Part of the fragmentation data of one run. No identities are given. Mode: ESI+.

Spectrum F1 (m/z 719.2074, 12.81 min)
209.1038;7.03 211.1195;49.49 212.1221;5.39 306.0397;6.23 389.0781;10.63 390.0849;23.63 391.0877;5.87 516.1522;100.00 517.1573;55.96 518.1603;15.28

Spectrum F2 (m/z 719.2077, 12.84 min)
209.1034;7.69 211.1195;59.42 212.1235;4.54 306.0410;5.98 389.0771;9.39 390.0851;24.10 391.0888;6.26 516.1523;100.00 517.1572;58.25 518.1620;13.76

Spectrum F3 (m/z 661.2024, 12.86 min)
211.1193;81.01 212.1231;7.53 237.0995;7.43 290.0459;6.31 316.0259;6.21 318.1365;15.37 347.1358;22.53 352.1781;20.89 389.1103;14.36 407.1037;22.16 417.1063;6.07 433.0829;71.78 434.0857;16.49 444.2039;8.59 451.0930;100.00 452.0968;30.27 453.1011;8.36 469.1032;6.93 488.1938;52.54 489.1967;14.65 516.1191;22.06 517.1265;16.59 527.2408;98.54 528.2436;34.16 529.2484;6.74 532.1485;8.31 534.1298;15.01 643.1918;6.05

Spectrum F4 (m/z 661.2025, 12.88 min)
211.1195;38.45 290.0455;6.60 318.1365;4.23 347.1355;9.17 352.1770;5.92 389.1104;5.47 407.1038;20.83 408.1055;5.38 433.0827;67.48 434.0856;19.37 451.0933;100.00 452.0961;28.34 453.1007;5.18 469.1050;5.73 488.1939;16.27 516.1196;25.46 517.1262;9.69 518.1332;4.33 527.2407;35.18 528.2440;7.89 534.1299;14.65 535.1334;5.58

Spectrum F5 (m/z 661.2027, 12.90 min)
211.1193;34.74 237.0988;4.12 290.0454;5.23 316.0238;4.90 334.0351;4.17 347.1357;7.45 407.1033;19.87 408.1065;6.95 433.0824;68.12 434.0861;18.66 451.0933;100.00 452.0965;25.93 469.1039;6.29 488.1939;9.09 516.1197;25.29 517.1251;12.87 518.1284;4.76 527.2411;15.93 528.2442;4.79 534.1313;20.41 535.1329;6.69 643.1932;4.48

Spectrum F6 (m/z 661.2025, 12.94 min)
211.1196;32.50 290.0453;5.07 316.0248;6.49 347.1355;6.65 407.1033;21.18 408.1075;5.69 433.0823;71.63 434.0856;22.22 451.0930;100.00 452.0962;29.93 453.0991;5.51 469.1039;7.17 488.1932;6.74 516.1195;24.89 517.1237;12.63 518.1302;4.19 527.2408;12.52 528.2440;4.50 534.1302;17.31 535.1334;6.18 643.1953;4.74

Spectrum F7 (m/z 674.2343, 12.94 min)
128.0821;4.76 211.1194;100.00 212.1219;10.42 347.0669;6.68 387.0984;5.22 430.1046;4.74 502.1727;11.04 516.1526;15.43 517.1568;5.43 557.1798;6.47 558.1638;7.99

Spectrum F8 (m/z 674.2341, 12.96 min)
128.0820;4.48 211.1193;100.00 212.1227;10.67 347.0663;8.18 387.0979;4.46 430.1042;5.44 502.1728;9.01 516.1524;15.61 517.1562;4.72 557.1779;9.77 558.1652;6.06

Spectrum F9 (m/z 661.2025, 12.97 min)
128.0818;5.16 211.1196;41.80 212.1223;5.21 290.0454;6.08 316.0236;5.89 347.1358;9.47 375.0964;4.70 407.1032;15.69 408.1067;5.14 433.0820;67.72 434.0856;21.15 451.0930;100.00 452.0959;27.61 453.0990;4.95 469.1037;7.50 488.1931;7.06 502.1730;5.91 516.1198;21.59 517.1251;8.60 518.1310;4.58 527.2399;14.83 528.2441;4.56 534.1307;16.94 535.1344;4.68 643.1963;4.46

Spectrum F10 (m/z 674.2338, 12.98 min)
211.1194;100.00 212.1225;10.16 347.0667;7.86 430.1046;5.38 502.1729;7.14 516.1521;18.66 517.1564;5.92 557.1789;10.36 558.1651;4.95

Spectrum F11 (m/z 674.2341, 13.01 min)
128.0820;4.58 211.1194;100.00 212.1225;10.75 347.0668;7.95 430.1045;5.20 502.1730;5.26 516.1522;17.59 517.1558;5.44 557.1789;11.60 558.1757;4.35

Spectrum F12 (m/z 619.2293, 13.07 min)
128.0816;8.32 211.1196;46.92 212.1220;4.88 245.1082;16.09 273.1032;6.24 347.1356;100.00 348.1388;17.83 373.1137;9.48 490.1720;11.44

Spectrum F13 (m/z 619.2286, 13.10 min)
128.0820;10.38 211.1196;49.10 212.1218;5.53 245.1083;15.70 273.1021;5.60 347.1357;100.00 348.1390;21.03 373.1166;8.44 490.1724;9.17

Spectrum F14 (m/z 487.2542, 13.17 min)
128.0820;20.20 211.1195;73.39 212.1230;5.25 220.0609;11.13 235.1812;11.95 252.2078;4.39 268.2025;22.12 269.2056;4.69 278.1869;4.71 347.1357;100.00 348.1389;15.17 351.2398;81.40 352.2426;18.05 487.2566;15.17

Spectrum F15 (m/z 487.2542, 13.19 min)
128.0822;18.76 211.1196;62.79 212.1225;5.20 220.0610;10.86 235.1810;14.66 252.2076;6.52 268.2025;25.39 278.1867;5.94 347.1355;85.60 348.1388;11.16 351.2398;100.00 352.2430;19.38 487.2558;18.03

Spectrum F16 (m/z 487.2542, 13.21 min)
128.0821;17.64 211.1193;48.61 220.0609;8.94 235.1814;14.18 252.2078;5.24 268.2027;27.56 269.2055;5.02 278.1868;6.89 347.1356;68.51 348.1384;10.00 351.2396;100.00 352.2426;22.52 487.2559;18.16

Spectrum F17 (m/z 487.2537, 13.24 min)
128.0821;10.76 211.1195;42.21 220.0610;8.84 235.1809;15.38 252.2073;7.26 268.2023;27.88 278.1869;5.96 341.1164;4.73 342.1226;4.12 347.1354;57.32 348.1394;6.39 351.2397;100.00 352.2430;21.50 354.1570;4.04 487.2559;18.37

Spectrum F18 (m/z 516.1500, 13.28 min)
95.0604;4.70 128.0819;11.58 211.1195;100.00 212.1230;10.23 292.0611;7.60 306.0406;35.08 307.0433;7.51 389.0766;11.21

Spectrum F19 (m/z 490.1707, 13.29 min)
128.0820;6.79 137.0238;5.39 211.1194;25.46 220.0611;13.64 225.0896;5.06 226.0979;12.94 238.0979;32.01 239.1029;7.21 253.1090;6.19 255.1246;18.33 271.1194;46.41 272.1227;10.11 347.1355;24.32 348.1389;4.44 351.2397;16.80 352.2429;4.85 354.1566;100.00 355.1597;22.73 487.1767;9.03 488.1796;8.21 490.1741;5.59

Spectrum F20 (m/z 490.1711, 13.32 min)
137.0236;4.46 211.1195;10.44 220.0608;11.67 225.0897;5.09 226.0980;13.28 238.0981;35.91 239.1033;6.60 253.1088;7.68 255.1246;15.28 271.1196;46.97 272.1227;7.90 347.1356;6.66 351.2395;4.07 354.1567;100.00 355.1595;21.00 490.1730;6.76

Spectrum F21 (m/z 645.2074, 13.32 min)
128.0820;8.06 211.1194;90.62 212.1229;7.97 292.0610;8.94 318.0397;11.79 347.1355;17.57 375.0975;12.14 435.0982;5.44 502.1723;100.00 503.1759;30.03 504.1792;5.50 528.1517;7.35

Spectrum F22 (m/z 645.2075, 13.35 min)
128.0821;8.20 211.1195;81.30 212.1220;8.15 292.0616;9.16 318.0404;10.03 347.1356;11.93 375.0981;13.28 435.0990;4.94 502.1732;100.00 503.1763;29.71 504.1784;5.40 528.1527;7.62

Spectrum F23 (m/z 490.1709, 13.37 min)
137.0236;4.46 211.1195;8.28 220.0610;10.90 225.0899;4.65 226.0979;13.39 238.0979;33.74 239.1028;6.62 253.1088;7.95 255.1243;15.27 271.1194;48.56 272.1227;7.84 354.1566;100.00 355.1600;21.33 490.1728;7.00

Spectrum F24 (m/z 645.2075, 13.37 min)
128.0820;8.22 211.1195;76.27 212.1228;7.54 292.0610;9.95 318.0396;9.55 347.1357;9.64 375.0984;13.59 435.0975;5.19 502.1730;100.00 503.1754;29.44 504.1794;5.74 528.1520;9.34

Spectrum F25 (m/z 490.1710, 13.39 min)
137.0234;5.07 211.1193;12.07 220.0610;12.25 225.0896;5.40 226.0977;13.37 238.0979;33.91 239.1029;6.56 253.1089;8.48 255.1246;16.15 271.1194;47.66 272.1227;8.69 354.1566;100.00 355.1599;22.45 490.1727;6.95

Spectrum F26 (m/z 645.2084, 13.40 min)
128.0821;9.13 211.1195;100.00 212.1225;10.44 292.0605;9.76 318.0399;12.35 347.1358;11.83 375.0981;13.76 401.0769;5.50 435.0989;4.10 502.1731;98.63 503.1763;35.28 504.1782;7.65 528.1526;8.87

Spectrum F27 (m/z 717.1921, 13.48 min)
128.0821;9.12 211.1195;100.00 212.1232;10.05 645.2097;4.89 673.2048;5.60 717.1943;10.06

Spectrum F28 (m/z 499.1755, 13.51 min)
146.0604;6.46 185.0714;8.42 188.0714;16.28 195.0558;9.68 211.1188;8.47 213.0664;21.45 312.1136;100.00 313.1172;24.98 314.1210;4.02

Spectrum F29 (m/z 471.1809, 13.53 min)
95.0599;0.51 130.0655;9.88 144.0451;0.80 158.0597;0.59 188.0710;0.70 211.1199;1.59 273.1012;1.10 286.1330;0.78 287.1161;0.75 288.1137;1.91 296.1187;2.15 297.1222;0.83 313.1200;0.56 314.1291;11.28 315.1331;2.53 326.1295;0.96 328.1447;2.57 329.1484;0.52 331.1418;1.23 354.1241;0.86 439.1566;0.78 469.1669;0.79 471.1823;100.00

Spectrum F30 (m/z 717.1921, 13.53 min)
128.0821;6.22 211.1195;100.00 212.1223;10.64 645.2105;4.90 673.2048;5.11 717.1953;11.30

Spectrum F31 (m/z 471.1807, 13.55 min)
130.0655;8.42 131.0688;0.93 144.0454;0.68 158.0609;0.64 211.1198;1.54 273.1039;0.77 284.1188;0.57 286.1331;0.74 287.1140;1.05 288.1140;2.05 296.1193;1.89 314.1297;11.27 315.1329;2.78 326.1292;0.55 328.1465;1.69 329.1472;0.51 331.1409;1.58 354.1230;0.75 469.1658;0.76 471.1825;100.00

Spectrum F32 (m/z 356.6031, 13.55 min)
95.0603;7.83 112.0875;6.45 211.1195;100.00 212.1227;10.56 315.0406;5.05 326.1293;25.17 327.1333;5.41 343.0356;9.99

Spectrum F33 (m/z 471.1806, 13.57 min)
130.0654;9.72 131.0693;0.68 138.1026;0.55 144.0441;0.91 211.1196;1.72 245.1087;0.58 269.1088;0.58 271.1231;0.60 273.1029;0.88 286.1341;0.81 287.1142;0.63 288.1135;1.08 296.1187;1.44 312.1144;0.98 313.1228;1.02 314.1298;12.81 315.1331;2.70 326.1281;0.96 328.1444;1.48 329.1491;0.67 331.1403;1.77 354.1246;0.60 469.1656;0.55 471.1825;100.00

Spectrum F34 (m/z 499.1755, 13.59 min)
146.0602;5.91 185.0718;7.41 188.0709;16.19 195.0549;9.23 211.1193;10.16 213.0664;22.95 312.1136;100.00 313.1170;24.30 314.1261;4.96

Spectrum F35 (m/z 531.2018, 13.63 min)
146.0598;6.12 188.0706;26.78 189.0749;5.74 211.1195;13.90 312.1143;10.91 344.1401;100.00 345.1436;24.11 346.1469;4.07 389.1094;7.04 393.2514;5.33 395.2660;7.45 402.1450;4.40

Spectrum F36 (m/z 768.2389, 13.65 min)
211.1196;20.35 389.0769;6.30 390.0835;5.12 516.1523;100.00 517.1555;31.96 518.1573;5.66

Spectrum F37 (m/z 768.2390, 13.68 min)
211.1196;19.42 389.0778;5.69 516.1525;100.00 517.1560;31.08 518.1594;5.34

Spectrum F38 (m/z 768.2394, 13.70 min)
209.1040;4.20 211.1196;17.77 389.0775;5.06 516.1523;100.00 517.1558;31.30 518.1580;6.54

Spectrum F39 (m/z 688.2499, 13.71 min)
211.1194;100.00 212.1223;10.05 515.1686;12.76 516.1526;4.23

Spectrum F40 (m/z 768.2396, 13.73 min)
209.1039;4.21 211.1196;16.47 389.0780;5.20 516.1525;100.00 517.1555;32.20 518.1585;6.49

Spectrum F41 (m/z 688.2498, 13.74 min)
211.1195;100.00 212.1223;10.44 515.1680;11.10 516.1535;5.36

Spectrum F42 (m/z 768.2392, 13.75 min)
211.1198;15.28 389.0776;4.28 516.1522;100.00 517.1560;31.62 518.1583;6.91

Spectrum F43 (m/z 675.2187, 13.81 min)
128.0824;5.08 209.1026;5.66 211.1197;73.58 212.1225;8.40 306.0410;5.16 347.1371;6.54 389.0775;8.90 390.0852;32.13 391.0891;8.98 445.0817;5.59 446.0861;4.52 463.0919;5.64 516.1528;100.00 517.1582;59.42 518.1655;31.81 519.1698;6.61 655.1953;4.37

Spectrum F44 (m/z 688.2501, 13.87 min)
211.1193;100.00 212.1227;12.71 515.1686;13.59

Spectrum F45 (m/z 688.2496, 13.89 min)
211.1196;100.00 212.1230;10.47 515.1690;11.44 516.1534;6.81

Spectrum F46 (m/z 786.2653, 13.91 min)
128.0817;4.02 211.1200;55.62 212.1210;6.49 285.1036;26.78 286.1060;6.63 292.0611;6.10 375.1008;5.68 502.1733;49.83 503.1772;14.59 558.1459;100.00 559.1500;35.57 560.1527;9.48 576.1566;19.24 577.1583;4.15 641.1838;20.20 642.1873;7.53 768.2591;5.47

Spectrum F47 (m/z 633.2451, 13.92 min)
128.0820;10.68 144.0443;5.72 211.1196;62.45 212.1228;8.83 259.1236;40.16 260.1267;9.12 287.1188;45.09 288.1217;11.97 347.1359;100.00 348.1383;17.96 497.2312;31.69 498.2319;9.76 633.2468;17.57

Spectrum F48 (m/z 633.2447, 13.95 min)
128.0822;5.52 144.0443;4.47 211.1196;66.11 212.1221;5.41 259.1236;46.07 260.1272;10.91 287.1183;45.41 288.1221;7.59 347.1360;100.00 348.1394;17.21 497.2303;28.69 498.2345;9.12 633.2469;15.17

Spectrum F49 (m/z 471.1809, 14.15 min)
188.0711;9.52 284.1189;100.00 285.1223;19.30 296.1192;5.25 312.1139;4.32 342.1248;4.18 471.1836;20.36

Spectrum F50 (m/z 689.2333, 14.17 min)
128.0824;13.62 211.1196;69.24 212.1223;6.56 292.0615;7.35 362.0663;25.46 363.0698;5.20 375.0970;9.56 380.0775;17.82 445.1034;59.13 446.1066;15.16 502.1731;100.00 503.1758;34.45 504.1781;4.35 572.1785;89.70 573.1822;31.27 574.1846;6.90

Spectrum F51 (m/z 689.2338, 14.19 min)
128.0821;13.85 211.1195;53.12 212.1223;5.36 292.0605;6.28 362.0665;22.66 363.0704;4.35 375.0994;9.83 380.0771;15.10 445.1040;49.24 446.1071;13.40 502.1733;100.00 503.1766;29.59 504.1785;4.89 572.1786;90.23 573.1820;28.98 574.1854;5.46

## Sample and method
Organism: Pseudomonas putida
Instrument: maXis
Preparation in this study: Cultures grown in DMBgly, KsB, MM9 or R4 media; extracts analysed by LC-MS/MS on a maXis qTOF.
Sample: strain: BW11M1; medium: DMBgly
Data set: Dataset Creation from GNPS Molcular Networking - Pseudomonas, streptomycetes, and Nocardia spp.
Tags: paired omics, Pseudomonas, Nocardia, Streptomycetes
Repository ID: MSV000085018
